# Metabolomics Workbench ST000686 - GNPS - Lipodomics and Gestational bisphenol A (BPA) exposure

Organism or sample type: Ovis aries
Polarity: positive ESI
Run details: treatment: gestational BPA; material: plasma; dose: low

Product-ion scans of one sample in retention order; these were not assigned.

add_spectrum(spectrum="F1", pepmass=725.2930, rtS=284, ions=[
    (624.318,6),
    (643.291,100),
    (684.235,25),
    (725.292,42)
])

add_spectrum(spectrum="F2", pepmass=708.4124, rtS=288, ions=[
    (88.077,23),
    (88.114,100),
    (509.185,5),
    (565.248,4),
    (621.310,40),
    (706.127,6)
])

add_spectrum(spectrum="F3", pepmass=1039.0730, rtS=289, ions=[
    (341.179,6),
    (359.191,4),
    (409.753,3),
    (418.759,6),
    (478.329,22),
    (643.294,3),
    (728.911,96),
    (729.412,53),
    (915.505,3),
    (979.491,12),
    (980.497,3),
    (1039.063,100)
])

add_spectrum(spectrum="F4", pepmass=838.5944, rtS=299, ions=[
    (184.072,25),
    (779.455,7),
    (820.582,84),
    (838.593,100)
])

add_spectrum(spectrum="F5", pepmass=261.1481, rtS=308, ions=[
    (98.977,100),
    (99.983,13),
    (139.999,12),
    (140.004,12),
    (141.004,24),
    (158.995,17),
    (159.031,19),
    (160.036,50),
    (200.061,28)
])

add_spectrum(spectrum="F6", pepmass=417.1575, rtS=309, ions=[
    (133.066,4),
    (147.017,4),
    (147.116,9),
    (159.118,4),
    (165.029,4),
    (184.073,27),
    (229.000,13),
    (305.031,7),
    (335.124,5),
    (335.179,4),
    (357.247,14),
    (361.097,13),
    (400.350,4),
    (417.159,100)
])

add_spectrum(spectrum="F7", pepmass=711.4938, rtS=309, ions=[
    (59.062,9),
    (59.067,1),
    (88.114,5),
    (125.000,2),
    (184.073,38),
    (433.362,5),
    (528.448,2),
    (528.469,8),
    (651.293,4),
    (652.446,12),
    (652.465,5),
    (711.486,100)
])

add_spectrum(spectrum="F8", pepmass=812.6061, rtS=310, ions=[
    (184.072,31),
    (794.568,100)
])

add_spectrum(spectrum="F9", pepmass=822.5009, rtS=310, ions=[
    (184.073,8),
    (185.075,1),
    (219.172,1),
    (386.171,1),
    (586.324,1),
    (604.333,4),
    (639.491,8),
    (763.485,13),
    (766.435,3),
    (804.585,18),
    (819.955,1),
    (822.502,100)
])

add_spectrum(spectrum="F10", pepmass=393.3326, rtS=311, ions=[
    (86.097,3),
    (113.135,2),
    (124.999,3),
    (149.023,48),
    (150.026,45),
    (151.029,22),
    (167.035,7),
    (168.036,7),
    (169.039,8),
    (184.074,16),
    (261.220,6),
    (280.165,2),
    (281.169,4),
    (393.334,100)
])

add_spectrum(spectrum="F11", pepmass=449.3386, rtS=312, ions=[
    (59.062,100),
    (59.083,6),
    (135.119,6),
    (298.285,5),
    (431.353,23),
    (431.393,17),
    (431.420,11)
])

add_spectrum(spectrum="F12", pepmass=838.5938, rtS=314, ions=[
    (184.072,35),
    (779.511,5),
    (784.586,4),
    (820.584,90),
    (838.594,100)
])

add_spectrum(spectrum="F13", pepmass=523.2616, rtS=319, ions=[
    (107.049,5),
    (117.069,2),
    (131.048,2),
    (131.084,6),
    (141.070,2),
    (144.057,2),
    (145.063,3),
    (147.078,2),
    (159.021,5),
    (159.079,45),
    (215.082,10),
    (253.122,3),
    (271.147,2),
    (523.259,100)
])

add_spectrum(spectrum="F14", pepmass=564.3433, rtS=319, ions=[
    (219.173,44),
    (260.162,16),
    (346.175,37),
    (564.340,100)
])

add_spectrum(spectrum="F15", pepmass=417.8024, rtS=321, ions=[
    (86.096,4),
    (124.999,7),
    (184.073,100),
    (341.307,6),
    (342.308,3),
    (367.264,5),
    (417.804,73)
])

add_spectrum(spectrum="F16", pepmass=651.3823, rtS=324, ions=[
    (159.079,32),
    (163.111,9),
    (175.014,5),
    (189.134,3),
    (215.142,23),
    (231.077,12),
    (251.100,5),
    (253.121,21),
    (309.184,5),
    (539.258,15),
    (595.317,88),
    (643.288,3),
    (643.320,12),
    (651.378,100)
])

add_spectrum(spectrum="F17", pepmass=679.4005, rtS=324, ions=[
    (59.062,10),
    (184.072,8),
    (185.075,4),
    (186.079,1),
    (621.347,7),
    (679.398,100)
])

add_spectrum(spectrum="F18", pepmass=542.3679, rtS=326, ions=[
    (184.073,4),
    (225.007,42),
    (235.030,15),
    (243.010,4),
    (243.021,21),
    (253.043,15),
    (259.011,12),
    (271.047,9),
    (477.286,14),
    (495.310,23),
    (507.338,100),
    (507.442,6),
    (525.342,9),
    (542.372,89)
])

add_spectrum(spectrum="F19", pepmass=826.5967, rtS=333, ions=[
    (184.073,26),
    (808.583,100),
    (826.592,58)
])

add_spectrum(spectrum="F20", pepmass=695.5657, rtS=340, ions=[
    (482.493,2),
    (488.478,2),
    (512.500,15),
    (580.540,4),
    (636.493,27),
    (695.566,100)
])

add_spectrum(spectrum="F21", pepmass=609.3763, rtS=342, ions=[
    (59.062,15),
    (133.095,1),
    (264.266,1),
    (283.176,1),
    (307.108,2),
    (355.069,1),
    (363.173,1),
    (507.334,4),
    (567.384,1),
    (591.463,1),
    (591.526,1),
    (592.501,1),
    (607.423,1),
    (609.381,100)
])

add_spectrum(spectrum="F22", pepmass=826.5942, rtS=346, ions=[
    (184.073,28),
    (808.584,100),
    (826.594,72)
])

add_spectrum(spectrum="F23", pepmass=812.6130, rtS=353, ions=[
    (184.072,28),
    (573.496,2),
    (794.602,74),
    (809.994,4),
    (812.610,100)
])

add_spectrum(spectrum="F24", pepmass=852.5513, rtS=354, ions=[
    (184.072,28),
    (669.486,15),
    (793.478,15),
    (834.597,100),
    (852.552,74)
])

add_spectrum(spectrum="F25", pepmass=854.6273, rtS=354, ions=[
    (184.072,31),
    (836.614,96),
    (854.625,100)
])

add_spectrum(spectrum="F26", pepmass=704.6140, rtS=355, ions=[
    (125.000,6),
    (184.073,100),
    (185.076,44),
    (686.566,9),
    (702.311,5)
])

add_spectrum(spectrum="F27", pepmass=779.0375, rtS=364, ions=[
    (146.982,12),
    (573.487,5),
    (574.490,18),
    (595.469,23),
    (596.472,77),
    (719.461,18),
    (720.465,100),
    (777.021,5)
])

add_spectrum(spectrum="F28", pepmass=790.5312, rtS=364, ions=[
    (146.981,1),
    (184.073,2),
    (369.350,1),
    (585.486,1),
    (607.468,16),
    (731.460,15),
    (778.533,1),
    (779.535,1),
    (790.535,100)
])

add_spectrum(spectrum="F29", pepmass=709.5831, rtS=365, ions=[
    (184.073,2),
    (496.503,2),
    (502.495,2),
    (520.506,1),
    (526.515,16),
    (650.507,35),
    (709.580,100)
])

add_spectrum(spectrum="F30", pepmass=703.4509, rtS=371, ions=[
    (184.074,100),
    (703.456,14)
])

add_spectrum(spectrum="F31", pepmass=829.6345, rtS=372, ions=[
    (146.982,4),
    (184.074,6),
    (624.508,10),
    (645.486,14),
    (646.490,92),
    (769.480,8),
    (770.482,100),
    (811.602,3),
    (826.888,3),
    (829.632,5)
])

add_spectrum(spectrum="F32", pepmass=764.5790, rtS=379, ions=[
    (184.073,66),
    (579.534,100),
    (623.503,20)
])

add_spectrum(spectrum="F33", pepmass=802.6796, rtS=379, ions=[
    (86.097,6),
    (184.072,15),
    (198.088,3),
    (219.174,1),
    (478.328,2),
    (479.334,1),
    (550.333,1),
    (579.534,2),
    (619.461,3),
    (722.493,1),
    (731.602,6),
    (743.468,2),
    (784.582,6),
    (802.676,100)
])

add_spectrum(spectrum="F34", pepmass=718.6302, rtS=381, ions=[
    (125.000,4),
    (184.073,100),
    (185.076,33),
    (700.582,6)
])

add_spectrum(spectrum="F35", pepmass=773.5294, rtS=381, ions=[
    (184.072,11),
    (185.076,3),
    (186.078,2),
    (195.004,12),
    (198.088,6),
    (199.089,2),
    (253.251,1),
    (579.534,15),
    (582.533,1),
    (601.515,3),
    (758.557,2),
    (764.588,1),
    (771.000,1),
    (773.527,100)
])

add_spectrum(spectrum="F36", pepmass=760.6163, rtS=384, ions=[
    (125.000,5),
    (184.073,100),
    (185.076,57),
    (186.078,30),
    (758.124,9)
])

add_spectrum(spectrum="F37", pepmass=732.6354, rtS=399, ions=[
    (125.000,3),
    (184.074,100),
    (185.077,26),
    (714.600,5)
])

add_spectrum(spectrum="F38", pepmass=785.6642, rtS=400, ions=[
    (125.000,4),
    (184.073,100),
    (185.076,31),
    (783.058,7)
])

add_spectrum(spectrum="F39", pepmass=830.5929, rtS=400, ions=[
    (146.982,6),
    (625.519,9),
    (647.501,96),
    (771.494,100),
    (827.892,4)
])

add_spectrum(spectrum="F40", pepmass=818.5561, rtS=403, ions=[
    (146.982,6),
    (184.073,65),
    (613.518,9),
    (635.500,100),
    (759.492,94),
    (806.568,8),
    (807.565,5)
])

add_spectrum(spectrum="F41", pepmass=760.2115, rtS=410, ions=[
    (86.098,3),
    (125.000,7),
    (184.073,100),
    (184.957,5),
    (496.340,5),
    (758.139,14)
])

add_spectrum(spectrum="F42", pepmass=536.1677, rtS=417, ions=[
    (147.066,11),
    (149.044,6),
    (221.084,5),
    (265.019,3),
    (281.051,88),
    (297.082,3),
    (299.061,17),
    (326.965,10),
    (341.019,12),
    (344.983,3),
    (415.037,19),
    (503.106,36),
    (519.137,22),
    (536.165,100)
])

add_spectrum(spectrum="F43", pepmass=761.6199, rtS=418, ions=[
    (125.000,4),
    (184.074,100),
    (185.076,34),
    (759.130,7)
])

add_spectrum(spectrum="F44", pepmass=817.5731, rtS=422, ions=[
    (125.000,3),
    (184.073,25),
    (502.330,7),
    (506.359,9),
    (507.359,3),
    (526.326,7),
    (603.528,4),
    (627.527,2),
    (634.544,2),
    (665.480,2),
    (675.438,3),
    (758.518,2),
    (810.602,14),
    (817.573,100)
])

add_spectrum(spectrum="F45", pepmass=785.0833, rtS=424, ions=[
    (124.999,3),
    (184.073,100),
    (185.076,16),
    (783.567,4),
    (785.076,8)
])

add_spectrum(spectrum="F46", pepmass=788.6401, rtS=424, ions=[
    (125.000,4),
    (184.073,100),
    (185.076,48),
    (186.078,21),
    (786.062,7)
])

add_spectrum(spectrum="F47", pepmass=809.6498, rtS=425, ions=[
    (146.982,12),
    (184.073,88),
    (185.076,5),
    (604.538,17),
    (625.517,11),
    (626.520,76),
    (749.508,10),
    (750.513,100),
    (806.984,5)
])

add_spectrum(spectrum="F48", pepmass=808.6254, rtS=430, ions=[
    (146.982,11),
    (184.074,20),
    (603.535,20),
    (625.518,77),
    (749.510,100),
    (805.978,5)
])

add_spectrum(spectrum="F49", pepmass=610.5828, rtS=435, ions=[
    (59.063,18),
    (215.144,7),
    (223.053,12),
    (241.063,4),
    (271.206,9),
    (279.115,18),
    (283.263,13),
    (297.125,7),
    (313.273,3),
    (337.273,4),
    (343.087,4),
    (575.486,4),
    (605.309,5),
    (610.580,100)
])

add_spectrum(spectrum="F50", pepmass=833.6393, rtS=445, ions=[
    (184.073,2),
    (628.531,1),
    (650.515,2),
    (650.583,13),
    (774.509,2),
    (774.576,21),
    (833.649,100)
])

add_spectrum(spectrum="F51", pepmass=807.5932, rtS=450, ions=[
    (184.073,3),
    (504.343,14),
    (505.345,2),
    (506.359,11),
    (507.363,2),
    (605.548,5),
    (606.553,1),
    (624.566,12),
    (665.453,6),
    (665.955,2),
    (666.461,1),
    (748.560,20),
    (767.487,1),
    (807.590,100)
])

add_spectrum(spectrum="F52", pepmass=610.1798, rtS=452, ions=[
    (147.066,2),
    (221.083,10),
    (266.999,9),
    (281.051,11),
    (285.011,2),
    (299.061,2),
    (326.966,2),
    (355.070,54),
    (400.985,6),
    (415.037,4),
    (489.056,2),
    (575.502,2),
    (577.120,2),
    (610.184,100)
])

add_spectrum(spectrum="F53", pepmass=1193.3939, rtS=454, ions=[
    (184.073,2),
    (751.524,2),
    (784.590,2),
    (785.592,2),
    (788.616,27),
    (789.617,6),
    (799.592,3),
    (810.598,33),
    (811.603,10),
    (812.604,3),
    (813.621,2),
    (1051.257,3),
    (1190.025,3),
    (1193.403,100)
])

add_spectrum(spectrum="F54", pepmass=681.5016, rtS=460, ions=[
    (495.266,6),
    (496.270,14),
    (551.329,6),
    (552.332,20),
    (607.390,4),
    (608.395,29),
    (664.457,100)
])

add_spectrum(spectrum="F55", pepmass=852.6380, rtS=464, ions=[
    (184.073,14),
    (669.587,1),
    (793.514,3),
    (794.622,1),
    (852.649,100)
])

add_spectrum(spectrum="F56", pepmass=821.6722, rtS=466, ions=[
    (638.584,55),
    (762.577,100),
    (819.001,3)
])

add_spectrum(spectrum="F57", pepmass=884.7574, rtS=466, ions=[
    (86.097,4),
    (198.089,4),
    (649.510,4),
    (701.543,4),
    (765.550,4),
    (767.541,3),
    (799.597,2),
    (802.636,2),
    (813.680,5),
    (824.611,11),
    (824.676,3),
    (825.554,7),
    (826.625,7),
    (884.756,100)
])

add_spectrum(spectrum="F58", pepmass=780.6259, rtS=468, ions=[
    (146.981,4),
    (184.073,25),
    (389.307,2),
    (575.501,7),
    (597.483,25),
    (639.569,2),
    (721.479,31),
    (721.512,17),
    (744.561,5),
    (780.622,100)
])

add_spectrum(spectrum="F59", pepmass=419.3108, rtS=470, ions=[
    (57.072,3),
    (71.087,2),
    (118.920,2),
    (149.024,18),
    (162.947,14),
    (180.957,3),
    (222.023,4),
    (240.028,2),
    (262.255,7),
    (263.238,3),
    (293.175,4),
    (410.309,20),
    (410.804,8),
    (419.311,100)
])

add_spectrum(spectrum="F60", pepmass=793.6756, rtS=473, ions=[
    (184.073,5),
    (264.269,2),
    (265.271,1),
    (580.599,1),
    (610.612,6),
    (613.608,1),
    (631.624,1),
    (734.512,2),
    (734.552,1),
    (734.601,18),
    (735.524,1),
    (793.674,100)
])

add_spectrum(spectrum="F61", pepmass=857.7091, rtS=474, ions=[
    (71.074,1),
    (86.097,4),
    (184.075,4),
    (198.088,2),
    (674.514,2),
    (754.551,1),
    (762.492,1),
    (786.640,6),
    (798.509,3),
    (798.575,1),
    (799.664,1),
    (802.630,1),
    (828.137,1),
    (857.707,100)
])

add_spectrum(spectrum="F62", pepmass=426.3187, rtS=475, ions=[
    (86.098,2),
    (118.920,2),
    (162.946,17),
    (180.956,3),
    (184.072,2),
    (222.020,3),
    (264.268,13),
    (265.271,2),
    (336.861,2),
    (404.314,2),
    (405.785,2),
    (417.313,17),
    (417.813,6),
    (426.317,100)
])

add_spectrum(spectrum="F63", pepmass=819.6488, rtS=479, ions=[
    (184.072,100),
    (185.076,7),
    (604.600,4),
    (612.608,8),
    (630.611,8),
    (636.539,5),
    (636.625,33),
    (760.531,14),
    (760.614,77),
    (766.546,4),
    (790.110,9),
    (790.613,9)
])

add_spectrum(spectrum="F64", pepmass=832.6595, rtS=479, ions=[
    (184.073,4),
    (612.607,2),
    (627.529,1),
    (630.612,2),
    (636.633,2),
    (649.513,18),
    (766.534,1),
    (773.506,20),
    (773.556,2),
    (774.633,2),
    (803.115,3),
    (819.687,2),
    (830.580,1),
    (832.658,100)
])

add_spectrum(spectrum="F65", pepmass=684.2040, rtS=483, ions=[
    (147.066,1),
    (207.031,3),
    (221.082,6),
    (266.999,2),
    (281.050,3),
    (282.278,1),
    (341.017,18),
    (355.069,13),
    (359.029,3),
    (400.984,2),
    (429.088,30),
    (648.628,1),
    (666.637,4),
    (684.201,100)
])

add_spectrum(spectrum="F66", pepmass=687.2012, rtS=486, ions=[
    (341.018,4),
    (342.020,3),
    (343.015,6),
    (344.014,4),
    (355.072,3),
    (356.066,4),
    (357.068,3),
    (358.069,2),
    (360.027,2),
    (369.348,2),
    (430.089,6),
    (431.087,8),
    (432.087,10),
    (687.200,100)
])

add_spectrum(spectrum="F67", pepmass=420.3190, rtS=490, ions=[
    (136.930,4),
    (162.946,20),
    (180.957,5),
    (184.075,4),
    (222.021,4),
    (264.267,12),
    (288.195,3),
    (301.203,3),
    (313.005,4),
    (325.041,5),
    (392.330,4),
    (411.313,27),
    (411.817,7),
    (420.319,100)
])

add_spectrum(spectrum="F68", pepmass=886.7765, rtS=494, ions=[
    (86.098,4),
    (184.073,1),
    (198.089,3),
    (607.430,1),
    (640.584,1),
    (703.565,1),
    (764.600,1),
    (767.488,1),
    (815.700,4),
    (823.670,1),
    (826.673,6),
    (827.565,2),
    (856.644,1),
    (886.770,100)
])

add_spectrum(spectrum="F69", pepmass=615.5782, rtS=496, ions=[
    (247.126,1),
    (328.308,1),
    (341.293,1),
    (411.334,1),
    (420.318,1),
    (471.385,1),
    (580.377,1),
    (580.535,2),
    (597.558,1),
    (597.600,1),
    (613.491,1),
    (615.577,100)
])

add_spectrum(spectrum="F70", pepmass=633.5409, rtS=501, ions=[
    (252.269,1),
    (264.267,8),
    (265.272,6),
    (282.277,1),
    (283.279,1),
    (369.391,1),
    (393.392,1),
    (573.427,1),
    (615.625,4),
    (633.541,100)
])

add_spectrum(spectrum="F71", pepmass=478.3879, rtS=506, ions=[
    (88.077,25),
    (88.113,100),
    (162.942,3),
    (265.267,3),
    (295.705,3),
    (391.287,4),
    (418.822,8),
    (427.324,4),
    (427.829,39),
    (428.332,8),
    (478.389,24)
])

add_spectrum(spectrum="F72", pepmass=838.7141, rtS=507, ions=[
    (654.615,7),
    (655.619,48),
    (778.607,10),
    (779.612,100),
    (835.980,3)
])

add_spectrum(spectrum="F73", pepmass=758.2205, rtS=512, ions=[
    (147.066,2),
    (184.072,8),
    (207.032,1),
    (221.084,4),
    (281.051,17),
    (299.061,3),
    (326.965,2),
    (341.018,7),
    (355.070,6),
    (359.028,2),
    (415.037,6),
    (429.088,10),
    (503.107,16),
    (758.220,100)
])

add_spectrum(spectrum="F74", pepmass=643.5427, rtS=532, ions=[
    (147.116,2),
    (161.132,2),
    (275.200,3),
    (341.306,7),
    (342.309,8),
    (367.334,2),
    (369.351,26),
    (608.570,52),
    (643.547,100)
])

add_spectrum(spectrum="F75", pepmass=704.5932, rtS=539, ions=[
    (147.116,3),
    (161.132,5),
    (184.073,19),
    (185.076,3),
    (205.191,3),
    (243.208,6),
    (299.195,4),
    (301.215,4),
    (308.296,5),
    (317.207,9),
    (367.336,4),
    (369.350,100),
    (669.559,14),
    (685.554,36)
])

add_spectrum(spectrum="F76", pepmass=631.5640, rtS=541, ions=[
    (81.074,1),
    (225.149,1),
    (263.159,2),
    (293.211,1),
    (555.265,1),
    (571.402,1),
    (599.582,1),
    (613.574,1),
    (613.593,2),
    (613.624,2),
    (631.563,100)
])

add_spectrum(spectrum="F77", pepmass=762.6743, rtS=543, ions=[
    (100.112,15),
    (184.073,58),
    (185.076,2),
    (315.163,2),
    (316.165,2),
    (333.173,6),
    (334.176,3),
    (369.352,2),
    (762.673,100)
])

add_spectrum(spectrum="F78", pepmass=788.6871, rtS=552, ions=[
    (100.113,8),
    (184.073,100),
    (185.076,4),
    (680.622,12),
    (687.567,24),
    (788.684,73)
])

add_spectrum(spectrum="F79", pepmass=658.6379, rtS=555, ions=[
    (360.351,19),
    (640.626,100),
    (658.642,15)
])

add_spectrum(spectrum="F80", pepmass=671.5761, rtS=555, ions=[
    (135.116,4),
    (147.117,6),
    (161.132,7),
    (175.147,4),
    (215.179,4),
    (243.211,4),
    (259.242,4),
    (285.240,59),
    (303.230,10),
    (303.250,53),
    (367.337,5),
    (369.351,100),
    (383.296,3),
    (653.576,3)
])

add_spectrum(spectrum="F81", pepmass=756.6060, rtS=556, ions=[
    (184.073,2),
    (337.240,18),
    (355.251,6),
    (397.291,2),
    (696.583,36),
    (714.592,1),
    (756.605,100)
])

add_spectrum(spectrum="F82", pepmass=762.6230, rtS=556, ions=[
    (184.072,27),
    (508.506,9),
    (680.617,100),
    (702.598,7),
    (744.717,5)
])

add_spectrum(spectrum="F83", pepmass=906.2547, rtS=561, ions=[
    (207.032,1),
    (221.084,4),
    (281.051,4),
    (295.103,2),
    (341.018,5),
    (355.071,14),
    (359.029,1),
    (415.037,1),
    (429.089,21),
    (503.108,2),
    (624.507,1),
    (650.522,1),
    (889.234,1),
    (906.260,100)
])

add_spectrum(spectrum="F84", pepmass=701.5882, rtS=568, ions=[
    (184.076,1),
    (301.216,1),
    (315.228,1),
    (317.210,1),
    (319.223,4),
    (333.242,1),
    (581.544,2),
    (603.522,1),
    (683.674,1),
    (685.560,2),
    (699.417,1),
    (701.584,100)
])

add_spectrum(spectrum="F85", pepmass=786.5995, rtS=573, ions=[
    (184.073,21),
    (786.600,100)
])

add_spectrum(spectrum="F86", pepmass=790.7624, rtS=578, ions=[
    (184.073,20),
    (185.076,3),
    (493.426,4),
    (508.508,28),
    (519.438,9),
    (522.522,5),
    (526.517,9),
    (534.524,3),
    (536.539,4),
    (547.471,10),
    (561.487,6),
    (575.507,6),
    (772.752,17),
    (790.763,100)
])

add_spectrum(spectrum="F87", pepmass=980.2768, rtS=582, ions=[
    (221.084,4),
    (281.051,8),
    (295.102,3),
    (299.061,2),
    (341.017,4),
    (355.068,7),
    (369.119,1),
    (429.087,12),
    (503.105,12),
    (945.789,2),
    (963.246,3),
    (973.778,7),
    (977.153,1),
    (980.278,100)
])

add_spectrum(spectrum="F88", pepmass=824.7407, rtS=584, ions=[
    (184.073,2),
    (540.471,2),
    (540.526,1),
    (542.489,4),
    (551.509,1),
    (565.527,1),
    (568.508,3),
    (641.602,2),
    (764.550,1),
    (765.491,1),
    (765.598,4),
    (766.570,1),
    (806.789,2),
    (824.747,100)
])

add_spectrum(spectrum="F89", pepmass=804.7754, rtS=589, ions=[
    (505.423,3),
    (507.441,7),
    (522.523,40),
    (531.439,5),
    (533.455,12),
    (540.534,13),
    (545.456,3),
    (547.470,10),
    (548.539,4),
    (561.486,10),
    (563.504,3),
    (575.502,52),
    (786.766,18),
    (804.778,100)
])

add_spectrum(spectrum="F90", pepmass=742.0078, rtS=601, ions=[
    (184.074,2),
    (576.852,2),
    (577.851,21),
    (659.932,10),
    (742.008,100)
])

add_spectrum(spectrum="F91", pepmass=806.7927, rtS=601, ions=[
    (507.439,24),
    (509.456,14),
    (521.457,15),
    (522.524,34),
    (533.456,30),
    (535.473,61),
    (547.471,28),
    (549.488,34),
    (561.487,13),
    (563.502,38),
    (575.505,16),
    (577.519,93),
    (788.785,15),
    (806.793,100)
])
